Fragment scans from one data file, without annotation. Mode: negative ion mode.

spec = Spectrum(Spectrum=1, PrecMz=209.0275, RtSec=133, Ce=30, data={57.0325: 12, 59.0115: 7, 71.0116: 13, 85.0268: 100, 89.0217: 5, 111.0061: 6, 129.0163: 8, 133.0106: 7, 191.0168: 22, 209.0270: 18})

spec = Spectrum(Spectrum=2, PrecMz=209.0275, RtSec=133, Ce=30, data={57.0324: 10, 59.0117: 9, 71.0113: 12, 85.0268: 100, 89.0218: 6, 96.8618: 7, 129.0163: 7, 133.0115: 6, 191.0169: 32, 209.0278: 21})

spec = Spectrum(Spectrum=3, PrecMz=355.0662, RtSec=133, data={209.0275: 2, 355.0665: 100})

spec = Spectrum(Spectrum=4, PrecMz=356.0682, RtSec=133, data={209.0275: 15, 356.0682: 100})

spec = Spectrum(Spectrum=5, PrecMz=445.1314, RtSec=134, data={311.0750: 100, 312.0779: 12, 445.1314: 52})

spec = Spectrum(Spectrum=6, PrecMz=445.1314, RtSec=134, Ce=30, data={161.0209: 100, 445.1318: 94})

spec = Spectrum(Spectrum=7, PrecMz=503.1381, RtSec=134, data={311.0750: 100, 312.0779: 12, 503.1381: 62})

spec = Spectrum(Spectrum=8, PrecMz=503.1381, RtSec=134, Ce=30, data={72.4392: 70, 96.8591: 100, 161.0210: 49, 503.1388: 54})

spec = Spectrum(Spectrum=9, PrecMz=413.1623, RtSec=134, data={413.1631: 100})

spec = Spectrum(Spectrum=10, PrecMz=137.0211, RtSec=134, data={133.0258: 4, 135.0264: 39, 137.0211: 100})

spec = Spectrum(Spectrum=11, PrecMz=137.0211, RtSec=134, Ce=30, data={93.0317: 100, 96.8596: 21, 137.0217: 50})

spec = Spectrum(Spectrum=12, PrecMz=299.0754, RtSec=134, data={297.0725: 1, 299.0753: 100})

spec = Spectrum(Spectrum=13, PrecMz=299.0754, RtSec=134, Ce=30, data={72.3886: 6, 93.0315: 17, 96.8621: 9, 137.0214: 100})

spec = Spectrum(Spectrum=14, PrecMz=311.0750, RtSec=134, data={311.0750: 100})

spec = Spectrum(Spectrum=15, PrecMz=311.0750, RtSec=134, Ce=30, data={96.8589: 66, 119.0474: 34, 147.0273: 26, 149.0420: 48, 163.0365: 100})

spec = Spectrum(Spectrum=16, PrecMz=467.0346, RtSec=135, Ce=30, data={125.0214: 12, 169.0109: 18, 249.0368: 17, 275.0170: 23, 300.9968: 15, 315.0116: 13, 343.0065: 10, 436.0329: 17, 458.0273: 100, 467.0315: 20})

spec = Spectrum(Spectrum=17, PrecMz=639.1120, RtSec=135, data={341.0861: 100, 342.0888: 12, 639.1132: 7})

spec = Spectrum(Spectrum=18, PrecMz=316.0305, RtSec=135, data={315.0253: 3, 316.0305: 100})

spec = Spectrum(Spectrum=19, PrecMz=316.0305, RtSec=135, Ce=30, data={73.9107: 5, 96.8607: 6, 123.0056: 15, 125.0216: 9, 166.9954: 12, 169.0107: 18, 300.9949: 10, 316.0303: 100})

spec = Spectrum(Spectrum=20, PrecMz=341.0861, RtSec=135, data={316.0305: 24, 317.0327: 2, 341.0861: 100})

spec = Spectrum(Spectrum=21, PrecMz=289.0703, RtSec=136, data={289.0703: 100})

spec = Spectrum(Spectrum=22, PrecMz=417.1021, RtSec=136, data={289.0703: 93, 290.0728: 12, 417.1023: 100})

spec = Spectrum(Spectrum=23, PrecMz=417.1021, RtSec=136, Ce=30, data={72.9000: 3, 108.0188: 19, 109.0266: 12, 152.0085: 69, 417.1008: 100})

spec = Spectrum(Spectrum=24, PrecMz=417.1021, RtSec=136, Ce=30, data={72.3907: 63, 96.8598: 100, 152.0083: 46, 417.0995: 67})

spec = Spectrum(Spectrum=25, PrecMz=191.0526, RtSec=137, data={191.0527: 100})

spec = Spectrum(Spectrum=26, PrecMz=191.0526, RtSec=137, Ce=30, data={57.0325: 1, 59.0116: 2, 85.0268: 19, 87.0060: 8, 93.0316: 3, 102.9459: 4, 109.0267: 1, 111.0058: 20, 111.0419: 2, 127.0367: 3, 129.0163: 1, 146.9363: 1, 173.0415: 2, 191.0536: 100})

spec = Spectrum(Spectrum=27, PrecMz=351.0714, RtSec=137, data={191.0527: 90, 192.0559: 6, 351.0718: 100})

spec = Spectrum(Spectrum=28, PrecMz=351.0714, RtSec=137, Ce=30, data={93.0319: 32, 96.8624: 100, 133.0257: 65, 173.0426: 45, 177.0155: 40, 191.0531: 47, 215.0530: 62, 351.0671: 41})

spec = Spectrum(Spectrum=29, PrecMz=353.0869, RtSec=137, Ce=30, data={191.0533: 100, 353.0853: 4})

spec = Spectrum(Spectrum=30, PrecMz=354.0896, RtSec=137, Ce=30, data={191.0535: 94, 192.0576: 100})

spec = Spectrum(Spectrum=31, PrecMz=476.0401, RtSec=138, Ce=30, data={275.0166: 62, 300.9975: 100, 476.0354: 81})

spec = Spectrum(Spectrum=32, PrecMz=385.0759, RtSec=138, data={385.0758: 100})

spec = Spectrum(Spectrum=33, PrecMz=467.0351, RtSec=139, data={175.0429: 1, 175.0461: 1, 177.0374: 1, 183.0267: 15, 184.0296: 1, 291.0132: 16, 292.0157: 2, 467.0355: 100})

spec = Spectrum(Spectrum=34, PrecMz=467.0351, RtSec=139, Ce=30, data={96.8565: 13, 125.0210: 30, 169.0109: 46, 275.0185: 43, 300.9969: 24, 458.0255: 23, 467.0334: 100})

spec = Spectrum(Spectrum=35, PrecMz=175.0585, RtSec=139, data={175.0588: 100})

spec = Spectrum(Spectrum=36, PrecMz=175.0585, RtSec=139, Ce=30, data={85.0632: 39, 113.0579: 38, 115.0372: 100, 131.0683: 7, 146.9582: 6, 157.0476: 9, 175.0580: 48})

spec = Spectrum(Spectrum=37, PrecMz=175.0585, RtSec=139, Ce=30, data={85.0631: 34, 113.0580: 36, 115.0371: 82, 118.9630: 25, 131.0685: 6, 146.9580: 100, 157.0483: 8, 175.0578: 50})

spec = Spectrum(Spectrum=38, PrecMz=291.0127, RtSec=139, data={175.0588: 100, 176.0609: 5, 291.0132: 6})

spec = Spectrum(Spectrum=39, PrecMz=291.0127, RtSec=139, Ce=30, data={247.0223: 100, 291.0123: 18})

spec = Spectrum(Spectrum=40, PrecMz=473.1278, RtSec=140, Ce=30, data={96.8605: 99, 341.0858: 100})
